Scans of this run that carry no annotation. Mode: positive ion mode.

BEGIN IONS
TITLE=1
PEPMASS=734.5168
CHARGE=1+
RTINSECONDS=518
179.1066 3
184.0733 4
187.1474 1
287.1407 3
311.2966 3
321.2559 2
378.2769 5
430.2473 1
434.3075 2
443.3199 2
531.1509 4
544.5117 3
554.3037 2
572.4979 3
575.4102 1
595.5114 9
604.2812 2
629.4039 2
638.4330 3
659.0107 1
690.3843 2
693.3550 4
717.4990 2
727.0148 2
734.5174 100
END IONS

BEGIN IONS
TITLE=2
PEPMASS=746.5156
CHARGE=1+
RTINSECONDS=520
51.0229 18
57.0327 8
89.0612 7
99.0816 13
115.0760 5
184.0738 13
184.1289 1
194.0774 4
207.1141 15
215.1159 2
221.0792 2
257.1366 10
266.1009 7
314.0717 4
327.1631 3
363.2695 1
372.2540 4
408.1080 1
478.2685 3
522.2814 2
534.3830 2
685.4832 2
689.5172 3
746.5182 100
END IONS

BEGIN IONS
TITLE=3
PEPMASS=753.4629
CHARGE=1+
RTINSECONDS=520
81.0299 1
83.0730 2
87.0426 5
119.9944 4
177.1091 2
183.1364 6
197.0260 6
216.0394 1
263.0941 2
273.2215 2
302.2110 2
326.0201 1
401.7746 1
431.3146 2
432.2540 1
591.5097 1
601.4582 1
612.4994 1
614.5501 1
655.5682 1
702.8948 1
721.4973 2
735.5029 3
737.4240 1
753.4618 100
END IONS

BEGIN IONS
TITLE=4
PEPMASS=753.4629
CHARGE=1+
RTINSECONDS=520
59.0471 7
87.0438 11
97.0626 7
113.0574 5
118.9973 47
120.9965 4
137.0077 5
197.0445 100
198.0446 18
199.0498 7
206.0895 4
247.2050 7
263.0975 90
264.1040 6
265.1034 6
449.3268 6
711.4169 9
712.4241 7
753.4612 43
END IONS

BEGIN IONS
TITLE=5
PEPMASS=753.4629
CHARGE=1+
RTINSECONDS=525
59.0727 13
118.9969 8
121.0117 15
169.1907 7
197.0429 8
211.1410 5
265.1623 15
271.8228 3
272.2352 7
337.1935 6
438.1551 5
449.3199 1
498.2785 8
524.3483 7
563.4949 1
574.4190 4
591.5110 9
603.4614 4
677.4977 3
710.5161 1
712.9914 1
717.9630 2
736.4916 7
736.5952 7
753.4655 100
END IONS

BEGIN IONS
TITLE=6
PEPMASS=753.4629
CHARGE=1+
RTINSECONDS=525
68.0568 15
73.0650 14
89.0618 10
90.0631 24
92.0574 9
99.0801 12
103.0414 5
117.0919 20
118.9971 79
137.0062 11
185.0490 10
197.0433 100
198.0387 8
213.1605 26
227.1982 14
263.0972 47
264.0995 18
273.2378 15
370.1966 17
435.2585 7
444.1100 8
449.3226 14
572.2617 11
651.2845 10
694.4983 6
712.4856 9
736.4694 14
753.4631 27
END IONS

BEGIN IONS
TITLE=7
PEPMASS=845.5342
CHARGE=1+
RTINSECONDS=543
87.0427 11
117.0942 4
128.0688 17
173.1541 19
177.1102 6
265.1609 7
278.1869 13
301.2133 6
344.1796 14
449.2593 3
479.2766 10
479.3022 4
487.2380 12
705.4765 4
709.3128 11
748.5354 6
767.3749 3
768.3912 6
780.3385 6
801.3510 3
831.6121 19
845.5347 100
END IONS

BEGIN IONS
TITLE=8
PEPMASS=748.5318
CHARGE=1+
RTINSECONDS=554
71.0847 7
93.0675 3
95.0830 2
113.0193 5
113.0944 13
133.0833 2
140.0646 2
145.1000 10
184.0697 4
193.1212 9
196.0766 2
215.1416 11
217.1265 8
257.2255 1
260.2343 8
269.1937 3
307.2622 1
317.2131 4
324.3303 4
390.8082 1
422.3005 2
482.3034 3
522.3018 3
567.3620 3
629.4368 3
705.4122 2
748.5286 100
END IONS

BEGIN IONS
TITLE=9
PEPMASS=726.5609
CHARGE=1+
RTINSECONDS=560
126.0708 3
263.1796 5
382.3297 2
385.3730 3
429.0810 1
429.6634 1
441.0153 3
449.2438 2
472.1935 7
546.4847 2
587.4954 8
609.2481 1
713.5671 3
726.5599 100
END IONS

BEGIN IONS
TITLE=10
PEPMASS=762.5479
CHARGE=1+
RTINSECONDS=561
131.1178 3
179.1073 1
195.1148 1
196.0576 1
197.0777 3
507.0979 1
589.4423 1
723.4807 1
756.5130 1
762.5485 100
END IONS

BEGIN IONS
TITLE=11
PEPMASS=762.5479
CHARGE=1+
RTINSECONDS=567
57.0708 11
81.0685 18
84.0171 10
96.0191 21
100.0737 26
108.0896 31
113.0187 39
126.0280 36
137.1311 28
147.0671 23
157.0444 18
170.0466 22
185.0438 50
189.1312 15
201.1310 16
206.0747 32
217.1193 14
316.1965 18
321.2579 10
334.2721 75
352.2995 32
404.3141 24
422.1903 13
461.2778 16
494.3091 18
566.3644 18
642.4971 12
762.5521 100
END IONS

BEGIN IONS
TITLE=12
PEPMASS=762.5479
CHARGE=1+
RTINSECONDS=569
112.0124 1
123.0263 1
127.0760 1
133.0837 1
173.1164 2
184.0726 1
313.1742 1
397.3828 1
444.2907 2
494.3083 1
719.4656 1
762.5480 100
END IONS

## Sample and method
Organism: Tunicata
Mass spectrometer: 6545 Q-TOF LC/MS
Preparation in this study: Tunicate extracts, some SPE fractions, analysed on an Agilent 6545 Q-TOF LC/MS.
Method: Agilent 6545 Q-TOF LC/MS
Material: tunicate
Project: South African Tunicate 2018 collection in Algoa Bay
